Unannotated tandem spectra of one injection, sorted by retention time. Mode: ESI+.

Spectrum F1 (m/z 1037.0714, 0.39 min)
115.0825	5%
116.0695	100%
117.0732	8%
118.0844	6%
194.0585	5%
195.9739	5%
244.0388	5%
278.9843	7%
922.0082	51%
923.0078	13%

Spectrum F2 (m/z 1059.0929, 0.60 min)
93.0691	6%
103.0516	6%
121.0640	66%
122.0663	11%
138.0910	100%
139.0930	20%
185.0656	4%
204.0661	4%
922.0088	53%
923.0029	11%

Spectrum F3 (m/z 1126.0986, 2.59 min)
159.0888	12%
188.0725	82%
189.0732	25%
205.0965	100%
206.0981	15%
243.0594	11%
918.0740	11%
921.9995	28%
922.9988	15%
1039.0491	10%

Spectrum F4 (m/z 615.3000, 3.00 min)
117.0708	31%
155.0805	38%
286.1410	100%
339.1610	27%
382.2021	38%
383.1910	100%
384.1923	29%
392.7196	27%
440.2114	56%
441.2117	31%

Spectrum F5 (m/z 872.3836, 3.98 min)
144.0853	22%
185.1303	22%
243.1263	17%
347.9889	18%
538.2821	19%
715.8369	19%
737.3604	18%
762.6188	26%
870.6140	22%
872.3826	100%

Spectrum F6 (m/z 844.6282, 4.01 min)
218.9681	59%
324.0454	66%
542.2140	58%
586.2167	60%
682.0269	59%
733.2207	70%
802.1596	68%
802.8522	66%
842.7690	63%
844.6292	100%

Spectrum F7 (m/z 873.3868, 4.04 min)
175.0319	44%
279.1314	46%
457.2561	47%
573.3275	47%
691.3095	45%
768.7411	49%
843.3465	51%
843.3869	50%
858.6553	64%
871.8812	100%

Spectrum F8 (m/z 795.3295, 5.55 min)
135.0049	13%
136.0056	13%
166.0532	13%
182.0303	16%
292.9570	14%
317.0594	14%
409.1614	100%
410.1638	24%
412.1581	14%
670.6904	13%

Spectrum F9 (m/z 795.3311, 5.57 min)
121.0639	8%
164.0256	8%
329.0098	8%
373.1930	7%
409.1625	100%
409.2448	9%
410.1654	38%
410.2115	7%
411.1667	11%
654.1350	8%

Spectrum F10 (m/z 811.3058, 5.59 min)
184.0757	13%
213.1653	10%
279.9910	10%
296.2016	10%
336.9899	10%
425.1381	100%
426.1400	20%
427.1349	14%
427.2004	9%
610.1061	11%

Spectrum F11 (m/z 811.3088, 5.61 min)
175.9877	7%
184.0722	12%
369.9279	7%
409.1687	11%
425.1344	100%
426.1404	25%
427.1344	16%
428.2442	7%
663.8347	6%
760.9453	7%

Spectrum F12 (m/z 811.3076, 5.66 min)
265.2586	3%
297.1774	3%
378.1901	3%
409.1620	5%
425.1367	100%
426.1420	33%
426.2841	3%
427.1369	11%
428.1416	7%
543.2330	3%

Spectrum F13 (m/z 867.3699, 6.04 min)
204.0702	1%
251.2143	2%
436.2148	1%
437.1941	4%
438.1967	3%
453.1683	100%
454.1714	43%
455.1685	15%
456.1765	2%
456.2411	1%

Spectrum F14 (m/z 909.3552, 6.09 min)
309.0159	6%
316.9141	6%
392.0576	5%
437.1923	100%
438.1948	40%
495.1571	22%
496.1516	10%
497.1507	9%
498.1536	6%
499.1603	18%

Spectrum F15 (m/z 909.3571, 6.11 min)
437.1941	100%
438.1978	51%
439.1980	9%
491.1302	12%
492.1426	7%
495.1533	26%
496.1509	9%
497.1469	7%
499.1634	29%
500.1635	10%

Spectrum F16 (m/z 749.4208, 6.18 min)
137.1068	9%
173.1018	9%
184.0714	15%
301.2213	8%
336.2281	8%
415.2123	11%
437.1940	100%
438.1967	29%
441.2091	8%
606.5559	8%

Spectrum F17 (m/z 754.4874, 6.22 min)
107.9667	9%
166.0892	8%
184.0745	23%
437.1916	100%
437.2595	9%
438.1979	43%
439.1996	18%
541.3355	8%
568.2985	9%
588.0718	8%

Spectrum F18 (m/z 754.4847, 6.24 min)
120.9866	7%
175.0373	8%
184.0743	36%
360.2887	9%
368.7825	7%
416.6988	8%
437.1929	100%
438.1943	34%
439.1950	9%
571.9296	7%

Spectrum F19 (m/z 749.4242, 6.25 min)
184.0759	14%
250.9687	13%
287.0771	13%
335.1536	14%
336.2280	15%
342.3022	13%
355.2130	13%
378.9408	14%
437.1939	100%
438.1973	35%

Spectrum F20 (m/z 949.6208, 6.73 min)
80.9511	12%
104.1059	38%
184.0769	15%
496.3380	100%
497.3484	14%
498.2563	12%
498.3394	15%
518.3220	21%
519.3216	12%
519.3557	10%

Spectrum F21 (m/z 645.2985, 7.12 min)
171.1198	11%
242.2874	12%
264.2626	14%
286.9908	35%
287.0501	13%
375.7589	12%
409.1292	12%
465.2343	100%
507.5038	11%
645.2984	25%

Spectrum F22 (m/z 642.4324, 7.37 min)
167.9774	10%
184.0753	9%
222.1418	7%
301.1404	30%
302.1446	8%
364.2853	100%
365.2825	19%
460.2961	8%
465.2380	9%
526.2811	8%

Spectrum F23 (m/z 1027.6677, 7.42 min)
104.1088	14%
327.2309	19%
403.2357	13%
487.2819	15%
546.3516	100%
546.4115	12%
547.3568	33%
687.6507	12%
701.5231	12%
725.5013	13%

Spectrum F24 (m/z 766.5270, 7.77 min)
164.0025	17%
184.0720	100%
185.0730	30%
507.4081	62%
508.4012	29%
589.4861	21%
590.4850	20%
608.4842	16%
625.5173	18%
627.5298	49%

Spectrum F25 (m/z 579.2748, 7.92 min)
105.0697	19%
120.0845	14%
130.0538	15%
184.0756	25%
195.1091	15%
300.8070	14%
427.3605	15%
561.2717	17%
562.2532	16%
579.2764	100%

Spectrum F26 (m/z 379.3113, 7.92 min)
101.0439	7%
145.1108	6%
182.0808	15%
183.0834	6%
195.0900	24%
236.1077	6%
289.0437	7%
343.2238	8%
368.4004	6%
379.3110	100%

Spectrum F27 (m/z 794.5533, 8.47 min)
86.0937	18%
184.0734	100%
185.0773	25%
535.4340	45%
536.4384	26%
617.5165	34%
635.5285	28%
636.5308	27%
659.4510	16%
737.4643	39%

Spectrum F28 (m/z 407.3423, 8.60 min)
89.0590	3%
182.0839	13%
184.0786	7%
195.0906	5%
199.1169	3%
250.1756	3%
251.1544	4%
264.2676	4%
265.2715	4%
407.3424	100%

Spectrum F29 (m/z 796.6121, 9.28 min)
96.0907	5%
146.9818	10%
184.0732	100%
651.5358	5%
735.5157	7%
736.5199	6%
737.4756	6%
738.5601	6%
794.5978	6%
796.6208	7%

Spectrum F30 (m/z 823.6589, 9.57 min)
146.9798	11%
184.0729	61%
186.0774	7%
423.3227	100%
424.3290	43%
441.3327	36%
442.3324	7%
765.4923	9%
820.5682	7%
820.6757	7%

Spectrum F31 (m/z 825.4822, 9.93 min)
146.9821	16%
184.0741	100%
185.0763	9%
206.0561	13%
227.1322	14%
264.2851	10%
305.9812	61%
306.9809	20%
307.0330	11%
825.4745	37%

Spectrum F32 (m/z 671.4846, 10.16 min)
154.1258	13%
252.2675	14%
279.2319	13%
313.2972	14%
337.2718	20%
526.3031	13%
669.4275	22%
669.5107	23%
669.6401	14%
671.4818	100%

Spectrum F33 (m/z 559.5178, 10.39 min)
117.0915	12%
140.0388	13%
308.3005	12%
363.1901	17%
419.2369	20%
425.2270	11%
514.3832	11%
517.4083	11%
521.0319	10%
559.5215	100%

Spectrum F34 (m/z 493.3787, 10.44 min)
253.0511	9%
365.1693	13%
405.3258	100%
406.3311	43%
433.3245	49%
434.3212	26%
451.3322	42%
452.3316	15%
491.1179	9%
493.3786	17%

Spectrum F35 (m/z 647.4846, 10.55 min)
205.0508	8%
250.2554	6%
285.2206	6%
335.2192	14%
335.2696	7%
371.2455	6%
391.2430	8%
413.3492	6%
645.4738	19%
647.4843	100%

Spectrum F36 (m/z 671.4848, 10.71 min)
116.1189	19%
149.1325	14%
183.1343	14%
227.1357	14%
241.1128	14%
282.9157	14%
333.2091	14%
339.2855	26%
369.2595	14%
671.4855	100%

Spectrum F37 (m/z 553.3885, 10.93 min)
87.0437	21%
101.0578	14%
221.1915	14%
229.1525	15%
307.3092	15%
313.1807	100%
314.1891	16%
550.6245	47%
551.6323	41%
553.3857	26%

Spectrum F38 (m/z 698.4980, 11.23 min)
95.0451	9%
109.1036	9%
119.0845	100%
120.0877	27%
133.0668	18%
184.0725	13%
281.0964	10%
436.3993	9%
547.4156	9%
548.3927	10%

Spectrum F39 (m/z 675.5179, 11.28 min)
97.1008	22%
106.0686	21%
176.0619	22%
351.2491	22%
370.3607	24%
454.9428	22%
480.3283	20%
588.5975	21%
673.4993	100%
675.5184	74%

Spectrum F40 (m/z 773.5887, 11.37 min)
111.1248	21%
167.0665	17%
184.0721	100%
238.2169	19%
257.0798	20%
491.3321	20%
633.5810	17%
635.5590	19%
771.5032	22%
773.5833	46%

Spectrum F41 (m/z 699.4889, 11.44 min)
119.0837	18%
184.0742	100%
225.2309	17%
395.2565	22%
409.2457	16%
560.3511	15%
642.5204	16%
669.4807	45%
670.4852	24%
699.4909	100%

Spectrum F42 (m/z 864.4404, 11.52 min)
119.0840	50%
249.0542	15%
263.1195	14%
269.0631	14%
282.1470	14%
428.2472	20%
429.2457	25%
429.3310	13%
431.2407	13%
864.4455	100%

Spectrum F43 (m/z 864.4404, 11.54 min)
119.0840	33%
242.2810	13%
413.2282	14%
415.2118	13%
428.2479	18%
429.2486	13%
430.2498	18%
573.3038	14%
725.5529	12%
864.4419	100%

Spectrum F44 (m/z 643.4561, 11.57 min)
133.0865	24%
255.2337	11%
283.2592	23%
315.1617	12%
344.3057	18%
366.2444	12%
387.2156	12%
452.9860	11%
640.4048	13%
643.4549	100%

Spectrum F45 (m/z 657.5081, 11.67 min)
150.0641	14%
158.9737	15%
164.0133	15%
199.1033	14%
311.1381	14%
339.2877	18%
371.2303	14%
601.5162	16%
655.4831	15%
657.5104	100%

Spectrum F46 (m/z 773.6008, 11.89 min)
152.8133	15%
163.1459	12%
164.0101	13%
184.0739	100%
185.0785	20%
338.3195	13%
351.2488	14%
489.3639	16%
633.5964	12%
771.6163	36%

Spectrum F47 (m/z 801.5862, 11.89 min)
98.1082	23%
124.9965	38%
184.0744	100%
185.0773	29%
194.1164	27%
227.1351	20%
686.6503	22%
689.6282	19%
799.5664	43%
801.5934	40%

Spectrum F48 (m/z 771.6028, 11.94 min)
133.0855	14%
164.0062	25%
175.1317	13%
184.0724	48%
290.7189	15%
341.3013	32%
627.5357	21%
629.5493	20%
769.5889	18%
771.5948	100%

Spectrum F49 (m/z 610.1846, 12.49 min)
221.0835	26%
222.0874	26%
239.0974	50%
281.0486	27%
285.0091	39%
299.0601	42%
301.0656	21%
355.0698	100%
356.0698	37%
357.0685	34%

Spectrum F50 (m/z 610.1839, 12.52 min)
149.0448	21%
221.0830	39%
239.0955	46%
281.0538	20%
285.0089	50%
299.0634	34%
355.0717	100%
356.0696	30%
357.0700	21%
415.0373	19%

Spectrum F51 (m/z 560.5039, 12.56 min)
158.9884	8%
173.0964	8%
211.0866	8%
282.2875	10%
312.9246	9%
464.9866	8%
499.5682	10%
553.6608	8%
558.4843	9%
560.5058	100%

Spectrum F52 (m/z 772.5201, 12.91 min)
108.0800	13%
109.0754	35%
110.0711	100%
111.0663	16%
111.0914	39%
115.0846	9%
184.0741	44%
495.2712	13%
551.3300	9%
768.5399	13%

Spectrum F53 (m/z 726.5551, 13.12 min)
542.4964	17%
543.4921	11%
605.5641	4%
666.4792	20%
667.5012	6%
685.4340	100%
686.4373	37%
687.4457	9%
688.4589	8%
726.5563	8%

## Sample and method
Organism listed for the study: Homo sapiens
Instrument: maXis
Preparation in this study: Sputum-derived communities cultured in tubes, sectioned by depth, extracted with solvent; LC-MS/MS on a Bruker maXis.
Material: sputum culture section
Treatment: tobramycin
Data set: 3D WinCF Tubes
Accession: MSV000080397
